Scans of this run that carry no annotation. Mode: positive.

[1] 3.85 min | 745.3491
|mass|Int.|
|:-:|:-:|
|745.347|10000|
|195.041|743|
|59.065|252|

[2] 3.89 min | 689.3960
|mass|Int.|
|:-:|:-:|
|195.036|10000|
|689.394|4966|
|239.008|468|

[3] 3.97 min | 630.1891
|mass|Int.|
|:-:|:-:|
|357.067|10000|
|373.104|8760|
|355.067|8667|
|630.195|7275|
|447.113|6929|
|356.073|5586|
|371.105|5464|
|343.019|2800|
|209.034|2551|
|569.830|2406|
|225.057|2268|
|266.997|2162|
|417.042|2058|
|223.062|1976|

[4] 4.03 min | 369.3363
|mass|Int.|
|:-:|:-:|
|369.340|10000|
|85.066|2242|
|267.267|1379|
|57.074|1154|
|339.324|666|
|95.085|588|
|327.075|436|
|71.089|305|
|265.255|196|
|81.073|109|

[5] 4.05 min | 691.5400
|mass|Int.|
|:-:|:-:|
|691.533|10000|
|184.073|4211|
|437.305|1704|
|673.576|906|
|413.262|473|
|195.038|325|
|465.348|251|
|104.113|238|

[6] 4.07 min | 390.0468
|mass|Int.|
|:-:|:-:|
|196.038|10000|
|195.035|9648|
|116.968|5801|
|372.056|2952|
|117.972|2299|
|134.978|739|
|135.982|521|
|152.989|518|
|195.060|446|
|114.959|334|
|115.956|167|
|372.086|150|
|160.018|148|
|153.991|145|

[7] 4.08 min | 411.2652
|mass|Int.|
|:-:|:-:|
|217.018|10000|
|411.263|1348|
|355.203|844|
|231.083|729|
|175.014|503|
|149.024|164|
|231.074|136|

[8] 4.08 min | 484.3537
|mass|Int.|
|:-:|:-:|
|355.203|10000|
|411.259|9067|
|231.082|5734|
|411.280|3823|

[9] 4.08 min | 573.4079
|mass|Int.|
|:-:|:-:|
|573.405|10000|
|195.035|3562|
|545.310|1497|
|195.051|895|
|116.967|520|
|59.061|123|

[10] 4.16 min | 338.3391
|mass|Int.|
|:-:|:-:|
|338.342|10000|
|256.262|4543|
|296.163|1182|
|195.034|1168|
|280.087|650|
|84.083|575|
|296.951|412|
|254.185|381|
|237.079|276|
|321.313|268|
|125.037|267|
|116.972|258|
|296.199|206|
|127.089|202|

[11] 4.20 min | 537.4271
|mass|Int.|
|:-:|:-:|
|537.421|10000|
|59.064|4353|
|195.039|2739|
|477.334|2000|
|59.074|804|
|343.226|726|
|337.207|720|
|116.966|565|
|375.287|507|
|479.189|477|
|519.403|298|
|282.048|220|

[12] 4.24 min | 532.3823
|mass|Int.|
|:-:|:-:|
|532.384|10000|
|325.314|3250|
|353.302|1290|
|129.058|975|
|167.165|444|

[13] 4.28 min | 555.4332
|mass|Int.|
|:-:|:-:|
|555.435|10000|
|59.065|2262|
|391.011|1578|
|499.330|1427|
|372.101|528|
|537.400|423|
|390.966|361|
|223.061|136|

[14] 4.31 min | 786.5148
|mass|Int.|
|:-:|:-:|
|786.526|10000|
|184.073|4365|
|645.488|912|
|768.537|808|
|768.565|559|
|768.392|497|
|669.505|435|
|726.385|242|
|219.172|199|
|669.479|145|
|86.098|125|

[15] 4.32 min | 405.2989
|mass|Int.|
|:-:|:-:|
|195.035|10000|
|405.301|3687|
|116.967|3574|
|149.024|3521|
|71.089|820|
|152.988|801|
|322.169|523|
|275.156|484|
|127.148|475|
|127.110|438|
|57.079|416|
|59.062|374|
|301.035|337|
|387.050|319|

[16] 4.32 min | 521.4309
|mass|Int.|
|:-:|:-:|
|521.431|10000|
|195.036|3870|
|59.063|3159|
|503.370|3008|
|419.344|2196|
|281.052|1798|
|116.967|870|
|503.357|602|
|417.026|547|

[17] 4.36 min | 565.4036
|mass|Int.|
|:-:|:-:|
|371.055|10000|
|565.405|2834|
|195.036|2578|
|329.007|1465|
|310.998|472|
|116.969|378|
|427.300|295|
|353.046|245|
|268.950|242|
|361.252|198|
|283.207|176|
|133.101|143|
|295.207|125|
|295.004|119|

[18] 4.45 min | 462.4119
|mass|Int.|
|:-:|:-:|
|444.384|10000|
|420.353|3773|
|427.355|2275|
|203.107|1619|
|445.365|1028|
|416.391|994|
|165.091|927|
|177.089|792|
|444.342|761|
|178.087|746|
|421.337|703|
|341.020|700|
|433.383|676|
|151.073|621|

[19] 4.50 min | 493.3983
|mass|Int.|
|:-:|:-:|
|493.398|10000|
|59.065|9692|
|452.336|2769|
|452.294|2216|
|433.357|2169|
|348.931|1946|
|433.033|1549|
|239.000|1438|
|195.033|1403|
|451.283|1265|
|433.008|1084|
|390.260|882|
|376.279|866|
|217.012|658|

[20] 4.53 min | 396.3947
|mass|Int.|
|:-:|:-:|
|59.064|10000|
|149.023|4094|
|59.090|1587|
|396.393|1174|
|379.212|1116|
|261.145|1049|
|202.045|671|
|101.059|475|
|95.088|460|
|195.043|330|
|166.120|304|
|113.131|251|
|295.196|203|
|55.061|175|

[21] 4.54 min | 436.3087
|mass|Int.|
|:-:|:-:|
|376.288|10000|
|436.313|8794|
|419.166|958|
|394.301|929|
|365.260|671|
|167.069|605|
|195.040|490|
|374.261|453|
|154.058|435|
|179.106|313|
|418.342|239|
|153.051|145|

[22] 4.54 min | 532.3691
|mass|Int.|
|:-:|:-:|
|195.037|10000|
|116.970|1509|
|432.402|991|
|265.104|465|
|165.094|428|
|166.094|276|
|266.118|233|
|134.973|111|

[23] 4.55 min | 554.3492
|mass|Int.|
|:-:|:-:|
|217.017|10000|
|360.320|1596|
|355.066|951|
|536.289|779|
|465.052|726|
|266.999|687|
|478.359|552|
|371.110|324|
|207.031|121|

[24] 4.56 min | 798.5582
|mass|Int.|
|:-:|:-:|
|798.563|10000|
|780.552|1637|
|184.073|1350|
|739.477|79|

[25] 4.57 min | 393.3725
|mass|Int.|
|:-:|:-:|
|109.103|10000|
|393.373|8706|
|149.023|5020|
|67.058|1998|
|195.039|1143|
|376.261|891|
|267.266|587|
|151.031|527|
|150.029|416|
|57.072|407|
|71.087|349|
|137.144|316|
|81.071|314|
|116.968|270|

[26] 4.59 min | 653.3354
|mass|Int.|
|:-:|:-:|
|653.334|10000|
|447.167|3464|
|383.194|925|
|391.098|817|
|495.300|657|
|623.320|590|
|597.114|577|
|353.206|444|
|189.033|244|
|245.098|185|
|117.020|128|
|439.159|124|
|245.116|92|
|117.007|64|

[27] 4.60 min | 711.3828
|mass|Int.|
|:-:|:-:|
|655.159|10000|
|642.114|6829|
|711.387|5753|
|655.138|4829|
|653.355|4824|
|614.116|4008|
|654.153|2758|
|651.138|2751|
|517.084|1839|
|402.132|1081|
|217.019|794|
|195.031|753|
|517.334|613|

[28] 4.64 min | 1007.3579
|mass|Int.|
|:-:|:-:|
|1007.357|10000|
|895.232|3130|
|951.301|2112|
|479.084|391|
|619.016|64|
|1004.174|63|
|463.053|56|

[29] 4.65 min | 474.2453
|mass|Int.|
|:-:|:-:|
|418.164|10000|
|417.158|2358|
|147.020|1493|
|362.101|1156|
|362.195|629|
|210.990|538|
|306.037|484|
|165.030|453|
|148.023|426|
|228.999|320|
|361.190|317|
|361.094|314|
|147.117|307|
|418.253|296|

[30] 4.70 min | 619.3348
|mass|Int.|
|:-:|:-:|
|297.128|10000|
|223.053|6302|
|509.190|5356|
|431.139|4382|
|241.064|3684|
|279.109|2644|
|619.334|2626|
|431.169|2191|
|397.056|1051|

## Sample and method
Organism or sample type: Homo sapiens
Material: plasma
Method: QTOF positive mode
Project: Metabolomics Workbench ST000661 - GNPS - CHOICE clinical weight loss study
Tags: Metabolomics Workbench, ST000661, MS analysis
